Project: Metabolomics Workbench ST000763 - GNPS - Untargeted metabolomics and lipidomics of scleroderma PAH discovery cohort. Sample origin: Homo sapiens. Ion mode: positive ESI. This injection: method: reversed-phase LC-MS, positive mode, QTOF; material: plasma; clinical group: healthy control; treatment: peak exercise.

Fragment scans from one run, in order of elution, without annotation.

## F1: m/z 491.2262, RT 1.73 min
117.0110   50 / 135.0170   23 / 147.0203   38 / 165.0320   129 / 183.0408   230 / 229.0035   470 / 379.1098   130 / 417.1505   36 / 435.1685   999 / 474.3626   19

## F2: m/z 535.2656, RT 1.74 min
59.0630   173 / 104.1060   41 / 255.1588   17 / 377.1009   21 / 475.2844   41 / 476.2213   57 / 476.2572   17 / 518.2184   48 / 518.3887   42 / 535.2711   999

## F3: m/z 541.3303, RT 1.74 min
104.1090   70 / 184.0738   31 / 321.2089   38 / 339.2878   37 / 457.2101   51 / 504.2872   30 / 504.3453   117 / 511.7928   41 / 523.4357   40 / 541.3294   999

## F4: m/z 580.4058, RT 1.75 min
104.1080   22 / 184.0728   108 / 504.3439   75 / 522.3550   999 / 580.4081   141

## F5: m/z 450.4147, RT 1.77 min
88.1132   786 / 367.1942   35 / 367.2201   34 / 404.3595   40 / 415.3155   86 / 432.3551   64 / 433.1541   563 / 433.2031   35 / 433.3368   49 / 450.4150   999

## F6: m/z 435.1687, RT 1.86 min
82.9902   25 / 117.0106   61 / 135.0221   35 / 147.0196   51 / 159.0196   37 / 165.0307   130 / 183.0406   182 / 229.0030   481 / 379.1070   125 / 435.1668   999

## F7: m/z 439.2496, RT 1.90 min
133.0640   47 / 135.0809   61 / 161.1342   32 / 207.1001   43 / 263.1269   45 / 267.2848   43 / 319.1935   999 / 320.1960   41 / 379.2196   145 / 439.2473   538

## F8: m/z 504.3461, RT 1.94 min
104.1075   52 / 146.9837   13 / 175.0195   13 / 227.0416   35 / 313.1212   42 / 314.1262   62 / 445.2680   999 / 447.1926   15 / 448.1943   146 / 468.3836   16

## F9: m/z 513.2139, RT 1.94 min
104.1084   34 / 184.0752   69 / 185.0776   41 / 186.0751   31 / 250.9755   13 / 393.1739   16 / 457.1487   999 / 495.3557   66 / 496.4104   16 / 513.2106   388

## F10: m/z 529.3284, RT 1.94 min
104.1078   91 / 327.2872   45 / 470.2591   49 / 470.2853   37 / 473.1216   44 / 473.1396   49 / 492.2722   34 / 492.3445   136 / 499.7897   65 / 529.3287   999

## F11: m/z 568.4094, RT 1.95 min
104.1079   29 / 184.0726   123 / 492.3421   70 / 510.3547   999 / 568.4059   151

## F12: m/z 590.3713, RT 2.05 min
59.0636   923 / 88.1136   241 / 102.1290   710 / 119.0863   453 / 133.0656   89 / 263.1285   173 / 397.2043   165 / 411.1792   94 / 531.2729   999 / 532.2751   80

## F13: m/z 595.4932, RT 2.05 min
184.0738   396 / 391.3542   112 / 403.3602   111 / 405.3707   210 / 508.3767   231 / 541.4550   133 / 559.4678   468 / 560.4797   355 / 577.4839   999 / 595.4925   559

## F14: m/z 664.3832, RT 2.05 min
184.0744   130 / 517.2189   92 / 531.2717   208 / 535.2364   41 / 560.3003   33 / 591.2816   51 / 619.3599   35 / 647.2111   54 / 647.3531   397 / 664.3884   999

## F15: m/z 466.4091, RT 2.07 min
239.1471   123 / 279.2331   123 / 389.3474   39 / 395.3303   51 / 403.3560   426 / 413.3404   301 / 421.3516   44 / 431.3519   457 / 449.3640   254 / 466.4076   999

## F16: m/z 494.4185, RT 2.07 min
223.0528   125 / 272.2082   117 / 280.1168   121 / 321.0279   106 / 322.0320   146 / 336.1800   287 / 377.0925   140 / 378.0932   321 / 433.1554   213 / 434.1577   999

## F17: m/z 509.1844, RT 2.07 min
104.1082   59 / 223.0522   140 / 321.0314   58 / 379.1005   75 / 380.0968   66 / 397.0618   75 / 436.1600   108 / 453.1200   327 / 492.2289   73 / 509.1852   999

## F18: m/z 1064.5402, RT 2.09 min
88.1137   21 / 531.2732   126 / 576.3257   999 / 1064.5288   136

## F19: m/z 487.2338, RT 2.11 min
69.0728   15 / 133.0424   18 / 149.0364   15 / 151.0499   57 / 197.0132   12 / 217.0993   118 / 235.1082   220 / 281.0705   249 / 431.1802   39 / 487.2378   999

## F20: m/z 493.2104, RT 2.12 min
215.1431   52 / 223.0513   119 / 271.2055   87 / 279.1130   154 / 321.0291   167 / 335.1774   243 / 377.0906   326 / 433.1537   999 / 476.3698   33 / 493.2119   55

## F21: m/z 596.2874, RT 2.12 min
88.1125   233 / 533.2040   72 / 536.1854   63 / 536.2922   81 / 536.3635   45 / 537.2964   81 / 560.4736   147 / 561.4760   83 / 578.4789   148 / 596.2841   999

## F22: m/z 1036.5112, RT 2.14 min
119.0858   37 / 133.0650   13 / 263.1276   19 / 307.1175   21 / 397.1996   62 / 411.1795   32 / 489.2125   12 / 531.2728   999 / 548.2991   411 / 1036.5082   302

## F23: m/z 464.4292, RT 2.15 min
88.1135   602 / 171.1371   529 / 292.3004   999 / 310.3096   686 / 390.2723   110 / 411.3251   110 / 429.3364   135 / 446.2996   613 / 447.3438   186 / 464.4281   553

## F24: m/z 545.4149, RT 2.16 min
59.0663   13 / 485.2632   10 / 485.2735   20 / 485.3098   10 / 486.2505   28 / 487.2453   27 / 509.2664   8 / 527.3928   18 / 527.4155   14 / 545.4156   999

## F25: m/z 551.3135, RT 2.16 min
119.0861   150 / 120.0894   121 / 133.0654   38 / 295.1934   194 / 400.2134   47 / 414.1854   37 / 533.2332   33 / 533.2824   27 / 534.2811   999 / 551.3110   190

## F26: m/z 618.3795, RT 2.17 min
88.1134   354 / 531.2768   18 / 616.4106   8 / 618.3751   999

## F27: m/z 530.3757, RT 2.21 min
86.0966   7 / 104.1080   16 / 131.0103   6 / 274.2775   8 / 291.2851   5 / 341.3041   103 / 347.3111   38 / 471.2970   411 / 530.3745   999

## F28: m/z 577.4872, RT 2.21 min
119.0855   289 / 120.0888   100 / 133.0659   77 / 263.1268   92 / 264.1286   67 / 397.1977   71 / 398.2052   133 / 532.2781   988 / 559.4719   294 / 577.4835   999

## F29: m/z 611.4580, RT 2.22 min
184.0745   49 / 279.2327   53 / 280.2349   58 / 295.1937   935 / 355.2183   38 / 524.3707   267 / 551.4340   999 / 558.4607   76 / 576.4697   186 / 594.4837   174

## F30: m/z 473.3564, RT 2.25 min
59.0623   104 / 295.1938   569 / 313.1996   27 / 353.1575   103 / 353.2337   137 / 355.2162   36 / 355.2360   28 / 413.2177   36 / 413.2614   111 / 473.3587   999

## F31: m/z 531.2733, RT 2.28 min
119.0863   487 / 133.0652   94 / 235.1494   29 / 263.1273   58 / 279.1231   19 / 307.1188   39 / 397.2031   86 / 411.1771   68 / 472.3096   63 / 531.2740   999

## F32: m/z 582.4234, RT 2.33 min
104.1079   23 / 184.0737   116 / 506.3615   80 / 524.3712   999 / 582.4252   126

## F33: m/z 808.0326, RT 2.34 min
104.1066   18 / 487.2794   260 / 546.3518   999 / 547.3548   28 / 808.0327   234

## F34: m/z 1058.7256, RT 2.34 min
487.2797   11 / 506.3629   12 / 524.3694   95 / 525.3694   13 / 526.3757   13 / 546.3537   68 / 797.0320   13 / 1047.7350   309 / 1048.7399   24 / 1058.7186   999

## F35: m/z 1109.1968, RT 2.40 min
104.1080   25 / 487.2791   69 / 546.3548   535 / 547.3580   56 / 1004.5644   112 / 1069.7086   46 / 1077.6996   25 / 1078.2213   37 / 1078.7007   21 / 1109.1985   999

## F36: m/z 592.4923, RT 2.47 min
279.2303   73 / 389.3449   87 / 403.3577   89 / 461.3597   138 / 475.3804   53 / 521.4364   99 / 539.4431   137 / 557.4528   999 / 575.3270   48 / 575.4666   840

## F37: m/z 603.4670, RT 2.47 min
59.0618   11 / 101.1067   25 / 321.2084   999 / 339.2220   19 / 434.1639   22 / 483.1977   20 / 542.2289   16 / 603.4667   981

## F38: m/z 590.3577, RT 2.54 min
59.0632   645 / 119.0860   258 / 133.0655   81 / 263.1250   133 / 397.1965   131 / 411.1810   87 / 531.2729   999 / 545.2971   74 / 555.4385   147 / 573.4509   318

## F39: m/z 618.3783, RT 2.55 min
88.1130   340 / 119.0845   13 / 263.1334   9 / 337.2373   21 / 338.2401   15 / 339.2472   13 / 340.2505   22 / 397.2015   9 / 531.2701   57 / 618.3768   999

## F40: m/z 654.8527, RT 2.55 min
337.0236   46 / 393.0862   41 / 394.0906   11 / 469.1179   24 / 525.1798   128 / 526.1829   74 / 581.2418   452 / 582.2465   311 / 637.3043   879 / 638.3089   999

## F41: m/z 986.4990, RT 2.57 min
581.2397   145 / 637.3023   999 / 638.3075   58 / 654.3315   190 / 659.2892   66 / 660.2889   62 / 675.2660   36 / 682.3597   923 / 683.3709   60 / 986.4938   241

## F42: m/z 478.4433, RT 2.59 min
88.1131   772 / 102.1305   20 / 285.2459   25 / 395.1932   40 / 425.3502   31 / 443.3194   42 / 443.3474   158 / 460.3710   86 / 460.3801   54 / 478.4476   999

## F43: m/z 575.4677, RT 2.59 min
403.3529   110 / 417.3749   61 / 425.3349   63 / 443.3434   82 / 461.3539   93 / 521.4356   48 / 531.2720   60 / 539.4413   92 / 557.4573   555 / 575.4631   999

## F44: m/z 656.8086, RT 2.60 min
525.1761   87 / 527.1829   64 / 581.2416   362 / 582.2461   82 / 583.2479   330 / 637.3037   999 / 639.3085   857 / 640.3107   228 / 654.3282   132 / 656.8065   262

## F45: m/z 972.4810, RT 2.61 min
525.1779   34 / 581.2411   184 / 582.2463   16 / 637.3029   999 / 638.3090   120 / 654.3304   349 / 655.3348   36 / 972.4788   216

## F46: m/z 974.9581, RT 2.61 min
581.2382   149 / 637.3032   999 / 638.3033   167 / 639.3069   82 / 640.3125   44 / 654.3247   208 / 655.3362   46 / 659.2856   764 / 660.2892   60 / 974.9532   590

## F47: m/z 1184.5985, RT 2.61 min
119.0860   27 / 263.1295   15 / 307.1164   20 / 397.1991   53 / 411.1786   27 / 531.2725   999 / 548.2982   104 / 637.3032   95 / 654.3281   34 / 1184.5955   392

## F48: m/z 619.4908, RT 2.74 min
88.1135   193 / 89.1165   35 / 339.2502   91 / 531.2696   5 / 532.2757   17 / 619.4890   999

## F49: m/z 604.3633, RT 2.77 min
74.0979   194 / 119.0853   41 / 263.1292   12 / 323.2807   17 / 324.2787   22 / 397.1989   14 / 531.2725   156 / 559.2979   24 / 586.4357   11 / 604.3602   999

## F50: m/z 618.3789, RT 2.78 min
88.0775   9 / 88.1139   492 / 119.0865   9 / 263.1278   7 / 397.2033   7 / 411.1764   6 / 531.2701   49 / 616.4132   5 / 618.3763   999

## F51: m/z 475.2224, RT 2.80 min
217.1251   408 / 218.1290   320 / 281.0501   375 / 282.0511   999 / 291.1412   180 / 292.1427   219 / 307.1117   113 / 363.1703   133 / 458.1968   460 / 475.2183   482

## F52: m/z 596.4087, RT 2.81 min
137.0590   158 / 403.3559   664 / 538.3818   38 / 543.3651   159 / 543.4729   89 / 561.4890   343 / 578.4906   49 / 579.4720   37 / 579.5069   47 / 596.4131   999

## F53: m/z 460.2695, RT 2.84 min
69.0349   37 / 107.0894   47 / 119.0866   556 / 129.0603   51 / 135.0842   122 / 277.1194   75 / 387.2528   133 / 415.1948   168 / 415.2148   794 / 460.2654   999

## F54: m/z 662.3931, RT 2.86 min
88.1132   164 / 132.1145   16 / 132.1388   16 / 184.0731   33 / 433.1396   10 / 531.2866   11 / 546.3569   11 / 602.2182   16 / 602.2478   26 / 662.3967   999

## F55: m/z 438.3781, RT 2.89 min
88.1138   113 / 89.0587   75 / 133.0859   156 / 169.0266   306 / 239.1483   658 / 393.2912   71 / 403.3598   169 / 421.2668   349 / 421.3549   271 / 438.3726   999

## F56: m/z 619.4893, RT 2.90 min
88.1135   63 / 89.1166   11 / 339.2507   103 / 532.2737   5 / 617.5168   5 / 619.4904   999

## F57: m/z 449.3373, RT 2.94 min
59.0629   410 / 88.1125   33 / 236.9736   25 / 303.1426   28 / 348.2015   38 / 366.1790   31 / 403.3548   79 / 431.3416   59 / 431.4165   42 / 449.3424   999

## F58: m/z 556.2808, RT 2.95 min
223.0627   228 / 225.0608   152 / 283.0473   168 / 355.0690   249 / 356.0716   175 / 357.0672   633 / 371.0998   412 / 372.0976   251 / 373.0972   999 / 539.2579   623

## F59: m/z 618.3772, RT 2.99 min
88.0761   14 / 88.1138   442 / 119.0892   12 / 161.1316   12 / 397.2016   10 / 435.1700   16 / 531.2720   55 / 573.3256   24 / 616.3900   9 / 618.3781   999

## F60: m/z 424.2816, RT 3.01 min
88.1091   87 / 237.1503   240 / 239.1526   244 / 266.1502   128 / 323.2095   100 / 407.3374   74 / 407.3457   136 / 407.3564   130 / 422.2664   114 / 424.2823   999

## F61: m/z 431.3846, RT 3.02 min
81.0749   45 / 163.1508   54 / 173.1317   80 / 208.1718   35 / 209.1516   52 / 228.1895   116 / 244.1910   160 / 244.2483   28 / 348.1951   40 / 431.3841   999

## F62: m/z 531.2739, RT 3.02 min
119.0858   480 / 133.0646   103 / 135.0795   11 / 235.1487   29 / 243.1015   15 / 263.1277   92 / 307.1158   47 / 397.2003   91 / 411.1785   65 / 531.2720   999

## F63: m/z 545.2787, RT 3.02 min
119.0835   33 / 144.9425   20 / 165.0307   57 / 183.0417   119 / 229.0000   346 / 361.0903   25 / 379.1104   162 / 411.2183   13 / 435.1698   999 / 545.2764   443

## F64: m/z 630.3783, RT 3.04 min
100.1136   134 / 119.0855   83 / 133.0643   20 / 235.1468   18 / 263.1295   40 / 307.1214   18 / 397.1953   69 / 411.1816   42 / 531.2712   515 / 630.3753   999

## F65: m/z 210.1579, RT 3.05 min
59.0535   45 / 84.0882   81 / 109.0430   245 / 123.0516   98 / 126.0650   329 / 151.0842   144 / 168.1163   570 / 193.1369   306 / 210.1598   999

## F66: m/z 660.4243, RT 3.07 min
88.1139   141 / 184.0701   10 / 367.2831   11 / 483.3556   9 / 483.3773   22 / 597.3896   10 / 625.4614   11 / 643.3782   29 / 643.4945   18 / 660.4185   999

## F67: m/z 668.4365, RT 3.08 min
59.0619   98 / 309.2083   275 / 310.2091   119 / 310.2242   110 / 323.2321   88 / 324.2302   165 / 608.5018   212 / 610.4606   47 / 651.3076   157 / 668.4388   999

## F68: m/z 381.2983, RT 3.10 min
143.1547   61 / 239.1511   23 / 260.9572   45 / 323.2052   20 / 323.2256   268 / 339.2120   21 / 363.3161   29 / 364.2610   14 / 364.3143   21 / 381.2936   999

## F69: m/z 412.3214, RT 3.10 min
100.1154   44 / 107.0726   37 / 275.2597   101 / 330.2396   99 / 351.3083   166 / 352.3087   999 / 371.1733   36 / 395.2903   28 / 395.3416   65 / 395.3574   28

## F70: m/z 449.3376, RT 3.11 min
59.0630   310 / 104.9924   62 / 243.0186   68 / 315.2274   51 / 366.1752   40 / 367.2807   973 / 389.2572   365 / 414.3451   61 / 417.1595   36 / 449.3418   999

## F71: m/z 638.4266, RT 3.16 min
59.0626   166 / 419.2376   29 / 475.2881   22 / 526.1812   19 / 582.2223   17 / 582.2430   54 / 593.3584   62 / 621.2828   32 / 621.3134   73 / 638.4201   999

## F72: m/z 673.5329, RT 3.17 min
328.1951   12 / 329.2428   999 / 367.2824   181 / 389.2609   54 / 613.5029   37 / 673.5340   592

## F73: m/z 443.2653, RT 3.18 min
309.2094   344 / 322.2212   17 / 323.2249   999 / 324.2304   16 / 383.2458   268

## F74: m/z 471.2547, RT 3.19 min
272.2750   7 / 323.2249   18 / 327.2764   28 / 328.2925   113 / 413.2644   79 / 436.2855   28 / 436.3072   21 / 436.3710   15 / 454.2978   42 / 471.2541   999

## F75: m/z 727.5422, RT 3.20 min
309.2109   132 / 323.2261   149 / 383.2512   72 / 443.2671   168 / 607.4944   197 / 667.5163   999 / 668.4036   11 / 668.5217   12 / 727.5368   69

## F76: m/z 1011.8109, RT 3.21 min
309.2072   32 / 383.2425   20 / 401.2610   17 / 653.4762   29 / 667.5128   803 / 727.4642   15 / 727.5322   121 / 951.6232   35 / 951.7201   79 / 1011.8007   999

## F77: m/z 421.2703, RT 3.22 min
113.0001   189 / 169.0251   731 / 257.0011   52 / 309.2021   62 / 314.0000   43 / 321.1438   40 / 326.0349   46 / 339.2019   83 / 356.0924   50 / 421.2648   999

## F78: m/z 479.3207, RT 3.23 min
59.0631   211 / 88.1132   457 / 89.1168   104 / 309.1840   18 / 323.2240   64 / 441.1949   16 / 443.3156   21 / 443.3492   21 / 477.8051   16 / 479.3259   999

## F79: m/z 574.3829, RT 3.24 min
104.1097   19 / 146.9798   13 / 277.2154   13 / 279.2311   10 / 369.3378   23 / 471.2876   15 / 515.3096   302 / 539.4352   10 / 557.4545   101 / 574.3806   999

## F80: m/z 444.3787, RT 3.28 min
59.0634   410 / 185.1161   25 / 323.2243   36 / 324.2287   95 / 381.3682   25 / 384.2466   29 / 399.2501   38 / 427.3038   60 / 427.3769   31 / 444.3797   999

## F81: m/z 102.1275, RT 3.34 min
57.0710   5 / 58.0661   27 / 60.0475   229 / 60.0839   259 / 72.0840   9 / 74.0980   23 / 102.1297   999

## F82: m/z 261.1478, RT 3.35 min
98.9756   999 / 99.9851   139 / 140.0011   470 / 158.9954   344 / 159.0370   253 / 159.9664   145 / 160.0123   345 / 160.0340   327 / 201.0562   163 / 261.1495   367

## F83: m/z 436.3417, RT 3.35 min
57.0724   18 / 71.0889   22 / 113.1331   33 / 121.0278   16 / 149.0233   752 / 167.0323   134 / 261.1524   64 / 279.1605   107 / 391.2833   835 / 436.3392   999

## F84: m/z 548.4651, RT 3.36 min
119.0864   317 / 133.0611   65 / 251.1994   97 / 263.1292   95 / 279.2286   87 / 397.1914   55 / 397.2126   79 / 411.1851   66 / 531.2734   999 / 531.4330   265

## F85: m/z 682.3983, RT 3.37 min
59.0634   91 / 119.0854   33 / 353.1847   49 / 411.1812   31 / 531.2743   73 / 581.2773   165 / 637.3389   999 / 665.3412   147

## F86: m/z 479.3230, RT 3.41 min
88.1131   999 / 89.1169   235 / 419.2354   27 / 419.2830   32

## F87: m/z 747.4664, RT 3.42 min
276.0977   204 / 382.1370   102 / 438.2046   217 / 506.1905   311 / 562.2536   440 / 600.3128   82 / 618.3139   999 / 674.3788   384 / 730.4257   138 / 747.4680   704

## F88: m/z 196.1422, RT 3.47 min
69.9629   215 / 71.9462   50 / 73.0328   203 / 112.0533   189 / 112.0872   42 / 113.9515   999 / 137.1085   46 / 154.0920   123 / 154.9778   744 / 196.1459   434

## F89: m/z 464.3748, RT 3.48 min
74.0983   888 / 147.0643   85 / 165.0925   209 / 341.0181   251 / 429.0894   500 / 429.3713   155 / 446.3626   67 / 447.0912   121 / 447.1107   126 / 464.3701   999

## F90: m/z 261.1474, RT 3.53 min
98.9748   999 / 99.9773   265 / 140.0005   387 / 141.0048   233 / 158.9943   228 / 159.0299   281 / 159.9980   181 / 160.0362   346 / 200.9811   163 / 201.0645   332

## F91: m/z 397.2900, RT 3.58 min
88.1130   238 / 89.1109   82 / 100.1144   76 / 155.0313   154 / 173.0412   483 / 256.9638   159 / 285.1706   209 / 310.1757   153 / 337.0920   182 / 397.2870   999

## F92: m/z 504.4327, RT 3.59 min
59.0632   42 / 164.0846   50 / 165.0907   72 / 313.2685   76 / 327.2850   49 / 337.2149   52 / 421.2130   51 / 428.3630   999 / 446.3739   510 / 469.3481   168

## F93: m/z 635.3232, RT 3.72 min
163.1099   32 / 219.1750   53 / 271.2047   32 / 279.1130   31 / 361.0919   19 / 417.1503   22 / 467.1382   48 / 523.1968   129 / 579.2642   225 / 635.3216   999

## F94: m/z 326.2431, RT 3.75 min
88.1143   985 / 142.0986   130 / 171.1116   110 / 181.1727   92 / 183.1047   182 / 209.1730   201 / 225.1162   100 / 239.1387   88 / 309.2286   206 / 326.2435   999

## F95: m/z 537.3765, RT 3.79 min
129.0554   171 / 147.0606   49 / 147.0709   48 / 239.2348   110 / 281.0545   80 / 385.2941   827 / 403.3047   834 / 519.3566   54 / 520.4540   54 / 537.3737   999

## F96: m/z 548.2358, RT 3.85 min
159.0829   89 / 175.0620   148 / 217.1240   999 / 291.1422   270 / 355.0663   197 / 489.2411   80 / 531.2081   306 / 531.2711   216 / 531.4439   151 / 548.2386   303

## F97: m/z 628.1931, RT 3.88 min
223.0628   238 / 266.9984   228 / 281.0513   209 / 297.0832   82 / 341.0171   186 / 355.0687   990 / 371.1004   999 / 429.0863   166 / 445.1190   269 / 628.1919   656

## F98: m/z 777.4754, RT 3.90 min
219.1742   999 / 468.2184   188 / 524.2722   391 / 630.3112   229 / 648.3258   941 / 704.3911   306 / 717.3100   192 / 717.3643   256 / 759.4854   313 / 760.4336   165

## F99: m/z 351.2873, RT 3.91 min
126.0909   46 / 127.0849   66 / 143.1558   76 / 167.1163   51 / 197.1297   65 / 209.1598   47 / 268.1625   76 / 309.1609   45 / 309.1886   65 / 351.2834   999

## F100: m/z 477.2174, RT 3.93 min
117.0094   96 / 147.0213   46 / 165.0306   190 / 183.0399   284 / 229.0022   610 / 379.1042   124 / 417.1517   185 / 417.1709   93 / 435.1697   999 / 477.2116   765
